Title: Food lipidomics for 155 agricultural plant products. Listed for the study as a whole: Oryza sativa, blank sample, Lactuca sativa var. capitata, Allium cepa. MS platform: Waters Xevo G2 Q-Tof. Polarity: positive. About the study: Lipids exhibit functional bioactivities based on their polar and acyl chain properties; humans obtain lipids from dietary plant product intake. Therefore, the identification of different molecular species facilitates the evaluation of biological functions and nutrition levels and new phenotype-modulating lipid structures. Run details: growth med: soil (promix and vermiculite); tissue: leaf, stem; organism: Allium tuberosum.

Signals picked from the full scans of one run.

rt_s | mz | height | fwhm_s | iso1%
554 | 1082.738 | 2.6e2 | 9 | -
555 | 610.646 | 1.1e3 | 5 | 37
555 | 831.715 | 7.3e2 | 6 | -
555 | 593.624 | 5.7e2 | 4 | -
555 | 782.561 | 3.2e2 | 4 | -
556 | 995.826 | 1.1e3 | 6 | -
556 | 147.930 | 8.4e2 | 11 | -
556 | 190.963 | 7.3e2 | 4 | -
556 | 1353.329 | 5.5e2 | 6 | -
556 | 960.800 | 3.9e2 | 3 | -
556 | 740.708 | 3.7e2 | 3 | -
556 | 1108.907 | 3.3e2 | 5 | -
556 | 725.605 | 3.2e2 | 2 | -
556 | 1020.861 | 3.1e2 | 6 | -
556 | 878.811 | 1.5e3 | 4 | 53
556 | 996.875 | 8.2e2 | 4 | 28
556 | 957.859 | 5.3e2 | 3 | -
556 | 976.803 | 3.7e2 | 5 | -
556 | 975.757 | 2.5e2 | 9 | -
557 | 424.396 | 1.1e3 | 5 | -
557 | 203.183 | 3.4e2 | 5 | -
557 | 171.145 | 3.0e2 | 7 | -
558 | 714.495 | 5.2e2 | 5 | 66
559 | 391.284 | 1.5e3 | 22 | -
559 | 1397.269 | 5.1e2 | 9 | 107
559 | 916.803 | 2.9e2 | 7 | -
560 | 149.935 | 9.9e2 | 5 | -
560 | 688.483 | 5.7e2 | 12 | -
560 | 708.657 | 3.4e2 | 11 | -
560 | 709.652 | 2.7e2 | 10 | -
561 | 819.789 | 1.0e3 | 6 | -
561 | 699.599 | 8.1e2 | 8 | 60
561 | 785.511 | 6.4e2 | 7 | 40
561 | 736.694 | 5.1e2 | 8 | -
561 | 537.445 | 5.0e2 | 7 | -
561 | 715.566 | 3.7e2 | 9 | -
561 | 1376.187 | 3.7e2 | 7 | -
561 | 716.504 | 3.2e2 | 12 | -
561 | 683.653 | 3.2e2 | 4 | -
561 | 783.546 | 3.1e2 | 8 | -
562 | 818.766 | 1.4e3 | 4 | -
562 | 1374.266 | 8.1e2 | 7 | -
562 | 942.842 | 7.1e2 | 8 | -
562 | 1074.998 | 5.0e2 | 5 | -
562 | 945.876 | 4.1e2 | 9 | -
563 | 735.682 | 7.4e2 | 6 | -
563 | 188.962 | 6.1e2 | 7 | -
563 | 784.520 | 4.0e2 | 10 | -
563 | 673.472 | 2.8e2 | 14 | -
564 | 870.780 | 1.0e3 | 9 | -
564 | 945.828 | 5.0e2 | 6 | -
564 | 614.572 | 4.8e2 | 6 | -
564 | 207.159 | 4.5e2 | 8 | -
564 | 892.530 | 4.3e2 | 10 | -
564 | 728.709 | 3.2e2 | 7 | -
564 | 845.807 | 2.7e2 | 7 | -
565 | 690.496 | 9.7e2 | 19 | -
565 | 835.723 | 8.1e2 | 4 | 44
565 | 613.565 | 7.4e2 | 6 | -
565 | 630.593 | 7.0e2 | 6 | -
565 | 946.866 | 5.2e2 | 7 | -
565 | 870.820 | 4.6e2 | 6 | -
565 | 844.788 | 4.4e2 | 6 | -
565 | 747.677 | 3.1e2 | 7 | -
567 | 871.568 | 1.3e3 | 14 | -
567 | 931.850 | 1.1e3 | 3 | 60
567 | 727.734 | 4.1e2 | 7 | -
567 | 947.843 | 3.2e2 | 5 | -
567 | 868.787 | 7.4e2 | 5 | -
567 | 782.564 | 4.3e2 | 8 | -
567 | 695.466 | 3.2e2 | 14 | -
567 | 171.135 | 3.2e2 | 9 | -
568 | 170.131 | 1.1e3 | 15 | -
568 | 858.799 | 5.7e2 | 2 | -
568 | 893.558 | 5.1e2 | 10 | -
568 | 759.570 | 3.8e2 | 7 | -
568 | 851.687 | 3.8e2 | 7 | -
568 | 111.088 | 3.1e2 | 5 | -
569 | 780.539 | 2.6e2 | 5 | -
569 | 908.820 | 1.2e3 | 5 | -
569 | 537.426 | 7.5e2 | 1 | -
569 | 149.022 | 5.6e2 | 2 | -
569 | 691.507 | 4.1e2 | 10 | -
569 | 536.425 | 1.3e3 | 4 | -
569 | 714.512 | 6.3e2 | 3 | -
569 | 167.031 | 3.4e2 | 2 | -
569 | 844.776 | 3.3e2 | 2 | -
570 | 1466.405 | 1.4e3 | 5 | 111
570 | 545.503 | 1.0e3 | 8 | -
570 | 392.278 | 5.9e2 | 2 | -
570 | 970.856 | 5.8e2 | 3 | -
570 | 1009.884 | 4.7e2 | 3 | -
570 | 736.684 | 3.9e2 | 4 | -
570 | 715.503 | 3.4e2 | 10 | -
570 | 1021.888 | 2.7e2 | 2 | -
570 | 695.456 | 2.8e2 | 2 | -
570 | 1468.430 | 7.3e2 | 3 | -
570 | 818.761 | 5.5e2 | 2 | -
570 | 786.577 | 2.8e2 | 4 | -
570 | 981.837 | 5.4e2 | 2 | -
